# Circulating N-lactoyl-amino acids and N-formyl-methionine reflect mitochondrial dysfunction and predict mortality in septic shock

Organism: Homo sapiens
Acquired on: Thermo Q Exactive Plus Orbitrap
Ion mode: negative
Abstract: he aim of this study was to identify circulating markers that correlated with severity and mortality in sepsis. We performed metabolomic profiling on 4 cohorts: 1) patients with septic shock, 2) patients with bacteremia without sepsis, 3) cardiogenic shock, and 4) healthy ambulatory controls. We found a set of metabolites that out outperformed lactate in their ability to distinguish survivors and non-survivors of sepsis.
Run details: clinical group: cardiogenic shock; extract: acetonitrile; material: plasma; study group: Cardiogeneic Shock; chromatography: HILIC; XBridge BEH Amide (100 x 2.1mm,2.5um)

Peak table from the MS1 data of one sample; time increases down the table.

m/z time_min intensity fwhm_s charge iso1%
293.088 9.09 4.9e4 51 - -
344.029 9.09 3.2e4 46 - -
112.040 9.11 3.4e5 13 - -
190.036 9.11 3.2e5 76 1 9
372.970 9.11 5.2e4 49 - -
86.001 9.11 4.7e4 53 - -
293.997 9.13 6.0e4 33 - -
830.938 9.13 3.2e4 44 - -
143.916 9.16 1.1e5 81 - -
485.936 9.16 9.8e4 67 - -
543.968 9.16 6.0e4 60 1 24
191.109 9.16 5.6e4 27 - -
294.993 9.18 2.0e5 57 - -
343.978 9.18 1.6e5 46 - -
583.912 9.18 5.8e4 75 - -
395.013 9.18 4.9e4 55 - -
711.982 9.18 2.7e4 51 - -
688.997 9.20 9.5e4 39 1 33
483.946 9.20 3.2e4 75 - -
343.961 9.20 3.0e4 56 - -
658.067 9.20 2.6e4 72 - -
465.990 9.22 8.6e4 66 - -
523.975 9.22 3.5e4 57 - -
88.988 9.26 3.3e5 99 - -
463.954 9.26 2.3e5 81 - -
91.030 9.26 2.0e5 9 - -
461.965 9.26 1.4e5 74 1 20
248.023 9.26 4.9e4 62 - -
204.033 9.26 2.6e4 76 - -
561.931 9.28 4.4e4 71 - -
504.011 9.28 4.0e4 57 - -
185.949 9.28 2.6e4 55 - -
273.891 9.30 8.3e4 64 - -
567.939 9.30 6.2e4 57 - -
477.938 9.30 3.8e4 47 - -
605.895 9.30 2.7e4 88 - -
200.986 9.32 1.8e5 138 - -
343.779 9.35 2.7e4 24 - -
191.034 9.35 2.6e4 43 - -
191.012 9.39 1.3e5 77 - -
541.931 9.39 2.6e4 74 - -
219.051 9.41 2.7e4 229 - -
191.039 9.41 2.5e4 13 - -
171.139 9.43 3.5e4 246 - -
78.919 9.43 2.6e4 141 - -
91.030 9.47 2.1e5 10 - -
118.999 9.47 2.9e4 140 - -
191.011 9.54 1.3e5 32 - -
191.027 9.58 1.1e5 85 - -
237.091 9.58 2.9e4 421 - -
190.933 9.79 3.5e4 13 - -
91.030 9.84 2.0e5 8 - -
94.981 9.94 5.5e5 165 - -
91.030 9.99 1.9e5 16 - -
91.030 10.22 2.0e5 19 - -
320.914 10.35 3.6e4 184 - -
433.026 10.35 3.1e4 144 - -
376.909 10.40 2.5e4 95 - -
91.030 10.57 1.9e5 12 - -
328.984 10.64 7.0e4 204 - -
91.030 10.72 1.7e5 35 - -
345.015 10.74 5.2e4 156 - -
340.924 10.79 3.1e4 101 - -
278.000 10.81 3.3e4 101 - -
276.950 10.83 4.7e4 227 - -
247.990 10.83 4.1e4 126 - -
334.928 10.83 2.6e4 203 - -
278.932 10.98 6.3e4 198 - -
446.964 10.98 3.4e4 110 - -
410.987 10.98 2.8e4 149 - -
305.023 11.09 8.5e4 265 - -
387.026 11.09 3.1e4 225 - -
380.935 11.11 5.9e4 180 - -
178.973 11.13 6.4e5 288 - -
260.976 11.13 2.5e5 275 - -
298.932 11.13 1.4e5 253 - -
364.961 11.13 8.8e4 187 - -
360.935 11.13 4.6e4 178 - -
223.020 11.16 1.8e5 381 1 9
122.025 11.16 5.4e4 23 - -
314.905 11.16 4.3e4 253 - -
198.918 11.16 4.3e4 204 - -
172.950 11.18 3.2e4 60 - -
191.011 11.20 6.4e4 25 - -
342.979 11.24 2.8e4 164 - -
256.950 11.26 7.3e4 218 - -
294.906 11.26 3.3e4 186 - -
78.959 11.29 5.1e5 55 - -
216.928 11.35 1.6e5 284 - -
78.959 11.46 5.1e5 20 - -
238.911 11.46 2.6e4 174 - -
194.946 11.50 1.1e5 286 - -
122.025 11.57 5.7e4 34 - -
276.895 11.57 4.7e4 196 - -
191.108 11.57 2.6e4 18 - -
176.936 11.63 6.2e4 224 - -
174.947 11.68 6.3e5 174 - -
191.011 11.68 7.3e4 46 - -
175.946 11.68 3.5e4 226 - -
196.895 11.70 2.5e4 109 - -
253.924 11.79 2.6e4 123 - -
254.913 11.81 4.6e4 116 - -
174.947 11.83 6.2e5 65 - -
198.983 11.83 4.6e4 251 - -
336.888 11.83 4.1e4 177 - -
122.025 11.87 5.7e4 8 - -
78.959 11.89 4.8e5 40 - -
191.012 12.02 6.5e4 44 - -
172.951 12.02 3.0e4 72 - -
92.035 12.07 7.7e5 338 - -
252.924 12.07 2.3e5 133 - -
246.950 12.18 7.9e4 198 - -
172.951 12.18 3.0e4 27 - -
191.011 12.20 6.3e4 63 - -
172.951 12.35 2.8e4 20 - -
312.891 12.37 6.6e4 112 - -
119.035 12.57 6.0e5 26 - -
234.914 12.59 1.3e5 175 - -
172.950 12.61 3.1e4 30 - -
82.954 12.68 2.9e4 86 - -
173.957 12.92 4.5e5 214 - -
78.959 12.94 2.9e5 62 - -
173.957 13.09 5.1e5 12 - -
92.975 13.11 3.8e4 479 - -
172.950 13.27 4.3e4 42 - -
344.005 13.38 7.4e4 209 - -
255.881 13.38 5.5e4 104 - -
173.957 13.40 5.6e5 20 - -
174.947 13.42 4.8e5 37 - -
135.030 13.44 5.4e4 17 - -
91.030 13.51 1.3e5 8 - -
236.971 13.55 4.7e4 91 - -
172.951 13.55 4.3e4 38 - -
77.016 13.57 4.0e4 313 - -
351.869 13.60 3.9e4 59 - -
330.902 13.62 6.2e4 45 - -
273.891 13.64 1.4e5 100 - -
274.891 13.64 3.5e4 59 - -
130.061 13.71 3.7e4 260 - -
135.030 13.75 5.5e4 81 - -
91.030 13.77 1.4e5 28 - -
117.019 13.77 7.1e4 71 - -
172.951 13.77 4.2e4 30 - -
234.976 13.88 1.9e5 124 - -
172.951 13.92 5.2e4 24 - -
293.176 14.10 4.2e5 10 1 18
467.141 14.10 7.0e4 10 1 19
364.889 14.10 5.5e4 119 - -
371.868 14.10 2.7e4 94 - -
119.035 14.16 6.8e5 75 - -
185.155 14.16 2.6e4 8 - -
265.148 14.19 1.7e5 5 - -
311.169 14.21 1.9e5 5 - -
227.202 14.21 1.3e5 5 - -
271.228 14.21 4.2e4 6 - -
246.958 14.21 4.0e4 115 - -
145.052 14.21 2.7e4 8 - -
325.184 14.23 2.3e5 5 1 20
281.249 14.23 9.8e4 5 - -
339.200 14.23 9.3e4 5 - -
241.217 14.23 6.9e4 5 - -
299.259 14.23 3.9e4 6 - -
106.041 14.25 1.8e5 16 - -
118.041 14.25 1.7e5 21 - -
130.041 14.25 1.3e5 10 - -
120.057 14.25 1.1e5 16 - -
144.057 14.25 8.0e4 12 - -
116.025 14.25 7.9e4 9 - -
269.249 14.25 4.9e4 5 - -
105.047 14.25 3.0e4 18 - -
272.894 14.25 2.7e4 57 - -
352.213 14.27 1.4e5 6 - -
132.057 14.27 7.0e4 14 - -
235.121 14.27 5.8e4 5 - -
156.057 14.27 5.0e4 9 - -
274.880 14.27 4.5e4 81 - -
181.052 14.27 4.1e4 8 - -
292.192 14.27 4.0e4 6 - -
117.046 14.27 3.5e4 18 - -
221.155 14.27 3.2e4 12 - -
195.068 14.27 2.6e4 5 - -
91.030 14.29 4.4e5 22 - -
195.906 14.29 3.8e5 238 - -
220.971 14.29 1.4e5 132 - -
167.983 14.29 1.2e5 77 1 11
142.041 14.29 8.9e4 10 - -
228.005 14.29 7.0e4 61 - -
272.883 14.32 3.2e5 79 - -
196.903 14.32 1.0e5 87 - -
122.025 14.32 7.1e4 145 - -
350.861 14.32 5.6e4 73 - -
229.002 14.32 5.1e4 56 - -
306.925 14.32 3.0e4 62 - -
227.005 14.34 7.1e5 94 - -
222.968 14.34 5.8e4 129 - -
293.945 14.34 5.0e4 96 - -
335.048 14.36 3.6e4 35 - -
292.946 14.38 3.1e5 131 - -
304.928 14.38 1.8e5 78 - -
244.961 14.38 1.6e5 94 - -
